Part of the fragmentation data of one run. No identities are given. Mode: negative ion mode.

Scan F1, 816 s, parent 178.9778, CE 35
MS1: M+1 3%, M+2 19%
dominant (>60%): 90.9978 134.9876 | minor (5-25%): 178.9773 | trace (<5%): 59.0448 96.1164 162.9539 163.0823

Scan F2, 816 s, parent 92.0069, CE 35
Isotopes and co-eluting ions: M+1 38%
dominant (>60%): 52.2653 53.1504 53.1519 53.2261 54.5055 77.8486

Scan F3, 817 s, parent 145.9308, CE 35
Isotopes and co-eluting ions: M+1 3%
dominant (>60%): 61.9879 | major (25-60%): 63.2934 63.8721 68.7396 77.6776 89.3002 95.0841 100.9330 132.8013 133.3097

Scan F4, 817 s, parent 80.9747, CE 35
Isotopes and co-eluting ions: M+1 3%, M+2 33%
dominant (>60%): 59.3230 61.0025 68.8345 75.5801

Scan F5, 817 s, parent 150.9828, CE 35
dominant (>60%): 63.0028 106.9925 | major (25-60%): 61.9333 92.9718 102.1371 103.1409

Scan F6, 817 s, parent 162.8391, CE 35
dominant (>60%): 162.8390 | major (25-60%): 61.9880 64.1274 67.3518 71.6035 108.7348 119.7803 139.8506 154.7217 154.7411

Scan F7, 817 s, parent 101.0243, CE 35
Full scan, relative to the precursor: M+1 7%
dominant (>60%): 71.1845 83.7492

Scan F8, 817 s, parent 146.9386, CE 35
dominant (>60%): 61.9881

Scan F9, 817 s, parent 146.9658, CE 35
dominant (>60%): 61.9881

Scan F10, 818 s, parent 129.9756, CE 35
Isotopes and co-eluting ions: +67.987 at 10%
dominant (>60%): 61.9881

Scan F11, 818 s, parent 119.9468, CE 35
dominant (>60%): 61.9881 | minor (5-25%): 60.8255 72.9222 73.7866 78.1267 99.3104

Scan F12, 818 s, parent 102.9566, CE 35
dominant (>60%): 55.9007 58.3151 89.6481

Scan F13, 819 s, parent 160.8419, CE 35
dominant (>60%): 160.8415 | major (25-60%): 54.9790 69.0462 97.1247 104.9858 107.1382 130.0163 132.9806

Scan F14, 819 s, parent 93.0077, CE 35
dominant (>60%): 54.1702 67.2614 67.4023 72.3016 76.9856 84.0181

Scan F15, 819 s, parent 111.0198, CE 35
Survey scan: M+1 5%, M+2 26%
dominant (>60%): 51.9445 58.9245 75.1017 107.0171 111.0196

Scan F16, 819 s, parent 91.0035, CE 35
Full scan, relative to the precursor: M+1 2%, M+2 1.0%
dominant (>60%): 52.7295 55.9917 56.3123 60.5351 63.4284 73.4145 87.4609 89.2378

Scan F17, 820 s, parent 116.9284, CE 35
dominant (>60%): 99.9255 116.9283 | minor (5-25%): 59.0135 68.0211 73.0291

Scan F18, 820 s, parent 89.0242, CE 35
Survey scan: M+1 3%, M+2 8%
dominant (>60%): 89.0242 | minor (5-25%): 53.5194 57.1603 58.2078 59.1219 60.3300 75.1292

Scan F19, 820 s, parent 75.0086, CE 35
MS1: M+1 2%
dominant (>60%): 75.0085 | minor (5-25%): 50.4747 53.4626 55.0859 62.3487 62.9926 65.0456

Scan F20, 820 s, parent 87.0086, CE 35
dominant (>60%): 57.2502 69.2789 69.4579 70.1657 80.0048 84.4190

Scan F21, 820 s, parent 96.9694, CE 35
dominant (>60%): 78.9588 79.9571 | minor (5-25%): 51.9285

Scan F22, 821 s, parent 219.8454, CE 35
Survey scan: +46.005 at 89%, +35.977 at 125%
dominant (>60%): 91.9782 122.9402 129.8666 149.9872 150.0010 150.0075 150.9826 168.2079 172.9712 178.2089

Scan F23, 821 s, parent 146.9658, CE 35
dominant (>60%): 61.9881

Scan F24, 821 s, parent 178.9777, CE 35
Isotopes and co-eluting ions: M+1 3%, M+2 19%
dominant (>60%): 90.9978 134.9876 | minor (5-25%): 94.9927 178.9773 | trace (<5%): 55.8917 60.9498 66.9021 112.0540 119.1033 149.9655

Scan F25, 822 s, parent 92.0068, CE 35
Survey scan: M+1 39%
dominant (>60%): 53.4031 55.6422 61.8218 62.3136 67.3352 83.9347

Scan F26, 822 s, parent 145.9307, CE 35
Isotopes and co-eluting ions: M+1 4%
dominant (>60%): 61.9879 | major (25-60%): 52.0542 52.2345 53.5596 62.5413 69.1655 77.2330 82.1446 101.1220 104.2073

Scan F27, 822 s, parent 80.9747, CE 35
dominant (>60%): 50.7278 52.1212 54.9303 57.9209 63.4195 65.1167 67.4702 67.7569

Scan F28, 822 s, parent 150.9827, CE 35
dominant (>60%): 63.0028 106.9928 | major (25-60%): 52.9377

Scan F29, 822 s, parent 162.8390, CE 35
dominant (>60%): 162.8383 | major (25-60%): 50.0665 52.9873 61.9881 69.9498 69.9954

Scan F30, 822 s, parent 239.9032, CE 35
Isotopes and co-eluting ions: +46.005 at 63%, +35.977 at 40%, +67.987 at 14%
dominant (>60%): 145.8689 159.0642 193.0119 224.9337

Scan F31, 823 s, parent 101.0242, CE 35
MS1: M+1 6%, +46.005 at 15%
dominant (>60%): 50.6177 71.1142 76.0146 77.7051 79.7050 82.8839 91.7894 98.2413

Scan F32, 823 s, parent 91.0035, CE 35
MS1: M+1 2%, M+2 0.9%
dominant (>60%): 54.9348 56.6800 57.2690 75.2908 81.9576

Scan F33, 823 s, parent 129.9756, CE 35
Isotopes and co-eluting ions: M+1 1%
dominant (>60%): 61.9881

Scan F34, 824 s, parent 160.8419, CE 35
dominant (>60%): 50.5812 160.8417 | major (25-60%): 51.8926 60.4315 73.0631 80.3392 101.7634 116.5079 157.4566

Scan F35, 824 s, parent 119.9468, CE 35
dominant (>60%): 61.9881 | minor (5-25%): 50.5775 50.9319 51.2010 51.8170 58.7653 63.6018 86.7354 89.8527

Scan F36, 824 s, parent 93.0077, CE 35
dominant (>60%): 53.4175 54.5055 62.4030 63.3012 64.0118 70.3697 86.3191

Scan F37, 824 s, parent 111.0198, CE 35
dominant (>60%): 56.3915 56.6841 58.1783 60.7720 65.5043 71.8836 72.7018 74.2336 78.9586 86.0788

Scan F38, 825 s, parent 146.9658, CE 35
dominant (>60%): 61.9881

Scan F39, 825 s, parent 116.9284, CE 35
dominant (>60%): 99.9255 116.9282 | minor (5-25%): 57.0274 73.0291 | trace (<5%): 67.9016 99.0374

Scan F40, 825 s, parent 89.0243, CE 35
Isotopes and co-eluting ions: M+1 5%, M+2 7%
dominant (>60%): 89.0241 | minor (5-25%): 58.9457 63.6870 76.0121 78.5252 81.6224

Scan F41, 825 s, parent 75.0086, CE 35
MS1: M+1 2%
dominant (>60%): 75.0086 | minor (5-25%): 51.7212 61.9657 70.5657 72.1500

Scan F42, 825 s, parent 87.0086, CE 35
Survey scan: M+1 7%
dominant (>60%): 55.5838 55.6254 64.7750 65.7767 66.0812 69.1428

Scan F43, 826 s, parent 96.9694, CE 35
dominant (>60%): 78.9587 79.9571 | minor (5-25%): 83.9061

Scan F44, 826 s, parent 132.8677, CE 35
dominant (>60%): 72.0877 132.8675 | major (25-60%): 59.0527 69.9838 116.0799

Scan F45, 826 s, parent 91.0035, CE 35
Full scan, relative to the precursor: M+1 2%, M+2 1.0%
dominant (>60%): 56.6573 69.1397 69.4067 80.4781 81.4980 88.1666

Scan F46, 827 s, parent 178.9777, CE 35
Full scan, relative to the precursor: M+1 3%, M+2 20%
dominant (>60%): 90.9979 134.9876 | minor (5-25%): 94.9927 178.9775 | trace (<5%): 56.9914 62.9478 107.8537

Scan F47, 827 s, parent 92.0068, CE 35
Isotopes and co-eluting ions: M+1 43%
dominant (>60%): 50.3464 51.1012 51.6221 80.3961 84.5848 88.8077

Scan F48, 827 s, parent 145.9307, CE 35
dominant (>60%): 61.9880 | major (25-60%): 76.0432 101.9334 122.8869

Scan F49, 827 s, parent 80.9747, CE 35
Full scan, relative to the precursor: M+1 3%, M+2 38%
dominant (>60%): 57.9917 62.2432 69.2759 71.0892

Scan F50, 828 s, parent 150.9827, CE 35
dominant (>60%): 63.0028 106.9926 | major (25-60%): 50.9797 63.0358 72.9563 74.9779 89.1176 131.8714

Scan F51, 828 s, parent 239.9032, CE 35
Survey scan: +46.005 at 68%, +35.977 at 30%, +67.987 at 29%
dominant (>60%): 77.8757 86.0359 172.8249 207.1526

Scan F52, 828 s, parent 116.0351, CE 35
dominant (>60%): 93.5446 99.9255 | major (25-60%): 52.0567 54.7067 60.5198 65.1605 73.3440 76.1250 94.5272

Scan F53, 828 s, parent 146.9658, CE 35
dominant (>60%): 61.9881

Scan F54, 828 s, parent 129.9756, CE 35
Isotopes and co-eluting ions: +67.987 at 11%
dominant (>60%): 61.9881

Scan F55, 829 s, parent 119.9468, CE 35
dominant (>60%): 61.9880 | minor (5-25%): 51.5602 62.3044 63.6553 64.6515 66.6909 70.1108 75.9922 98.1838 104.5621

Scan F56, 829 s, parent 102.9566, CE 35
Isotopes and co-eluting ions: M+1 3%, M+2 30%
dominant (>60%): 56.5012 64.2436 66.4427 70.2709 81.7037 99.1060

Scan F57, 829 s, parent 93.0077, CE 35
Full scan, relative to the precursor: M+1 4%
dominant (>60%): 51.0379 51.7596 55.7833 55.8191 57.8458 60.5365 61.1986 65.3753 70.5468

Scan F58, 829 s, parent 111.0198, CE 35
dominant (>60%): 77.7621 83.0101 87.4854 92.2900 100.6478 106.3803

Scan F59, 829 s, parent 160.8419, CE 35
dominant (>60%): 160.8417 | major (25-60%): 62.5905 87.6084 104.9860 107.3557 | minor (5-25%): 56.6255 93.3729 129.5989 145.3841

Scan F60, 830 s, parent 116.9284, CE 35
dominant (>60%): 99.9255 | major (25-60%): 116.9283 | minor (5-25%): 73.0291 87.9606

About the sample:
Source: Vibrio cholerae
MS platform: Thermo Fusion Orbitrap
Run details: strain: N16961 background; material: bacterial cells; method: rp neg; sample source: Bacterial origin; factor: mutanat
Study: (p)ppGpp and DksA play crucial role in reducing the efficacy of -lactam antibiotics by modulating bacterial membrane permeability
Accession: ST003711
